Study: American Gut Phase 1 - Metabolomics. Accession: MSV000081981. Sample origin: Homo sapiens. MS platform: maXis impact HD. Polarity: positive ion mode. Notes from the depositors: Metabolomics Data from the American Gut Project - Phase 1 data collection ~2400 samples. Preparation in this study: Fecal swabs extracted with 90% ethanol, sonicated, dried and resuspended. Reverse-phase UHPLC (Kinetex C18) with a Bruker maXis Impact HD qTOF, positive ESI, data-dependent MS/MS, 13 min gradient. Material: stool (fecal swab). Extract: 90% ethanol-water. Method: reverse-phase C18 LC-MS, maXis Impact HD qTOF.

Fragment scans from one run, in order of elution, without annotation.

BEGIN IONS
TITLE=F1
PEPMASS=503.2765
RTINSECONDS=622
503.2839 100
501.3402 22
457.2810 18
500.2611 13
458.2627 10
400.2420 9
350.9556 8
437.2021 8
315.1013 7
437.2481 7
202.0051 6
264.9796 6
336.9822 6
89.0595 5
END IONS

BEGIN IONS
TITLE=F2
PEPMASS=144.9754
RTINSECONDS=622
121.9653 100
144.9790 14
131.9609 10
END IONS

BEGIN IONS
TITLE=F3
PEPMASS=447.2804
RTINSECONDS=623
445.2386 100
399.2319 20
445.3017 14
401.2487 9
400.2492 9
187.0279 7
353.2231 7
444.3000 7
132.9848 6
297.0638 6
341.1882 5
429.3048 5
445.4799 4
END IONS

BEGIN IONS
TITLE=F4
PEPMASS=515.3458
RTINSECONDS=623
512.4997 100
348.0081 90
168.1835 81
471.3463 81
431.2178 68
411.2784 63
513.3890 63
208.8781 59
212.2347 59
345.2087 54
513.3428 54
513.2538 51
471.2552 49
451.9909 46
END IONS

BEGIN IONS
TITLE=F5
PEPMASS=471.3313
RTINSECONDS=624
471.3294 100
468.2543 7
427.9482 6
134.0192 6
254.0970 6
326.9875 6
175.0342 5
412.9723 5
209.1158 5
393.3438 5
239.1498 4
329.9878 4
427.2665 4
337.9944 4
END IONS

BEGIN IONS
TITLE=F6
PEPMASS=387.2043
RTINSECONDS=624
341.1978 100
385.2504 89
82.9392 52
321.1276 34
218.9183 29
177.1110 27
385.2836 25
118.9727 24
342.1890 23
329.1558 22
338.0119 22
359.1956 21
164.8331 19
218.9638 19
END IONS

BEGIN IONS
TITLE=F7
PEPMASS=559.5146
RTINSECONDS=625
559.5206 100
515.3221 36
557.4287 9
556.4219 9
557.3721 9
303.7307 8
494.7252 7
515.3585 7
87.0410 6
355.1537 6
517.3614 6
163.0929 5
512.4243 5
557.3077 5
END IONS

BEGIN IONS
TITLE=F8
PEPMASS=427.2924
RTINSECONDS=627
90.9784 100
411.2166 74
290.9567 59
247.0324 48
149.9878 44
190.9734 43
381.2551 43
162.9959 41
424.4770 41
215.1391 39
410.9875 39
425.1982 39
171.1349 37
177.0087 37
END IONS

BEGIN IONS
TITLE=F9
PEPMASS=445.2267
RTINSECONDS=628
443.3340 100
399.2289 94
443.2926 72
442.8857 31
206.8270 28
217.0823 26
207.0370 22
435.2412 22
362.9612 21
357.1913 20
104.9921 19
402.0084 19
309.1344 16
380.0885 15
END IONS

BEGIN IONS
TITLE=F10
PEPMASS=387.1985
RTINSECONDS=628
387.1968 100
385.2545 34
385.2857 10
341.2099 10
275.8159 10
359.4383 10
297.7898 9
193.0014 4
283.1725 3
321.2377 3
342.1891 3
END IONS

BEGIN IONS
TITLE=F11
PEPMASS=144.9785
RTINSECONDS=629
121.9651 100
144.9805 34
131.9605 28
122.9661 8
123.9646 5
END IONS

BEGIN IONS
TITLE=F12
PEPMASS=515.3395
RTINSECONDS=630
513.2029 100
512.5076 90
469.3164 84
453.5205 54
469.2266 51
450.9734 46
490.6689 46
448.2900 41
384.9132 39
491.6745 39
256.2711 38
457.3426 36
512.3743 36
272.2561 33
END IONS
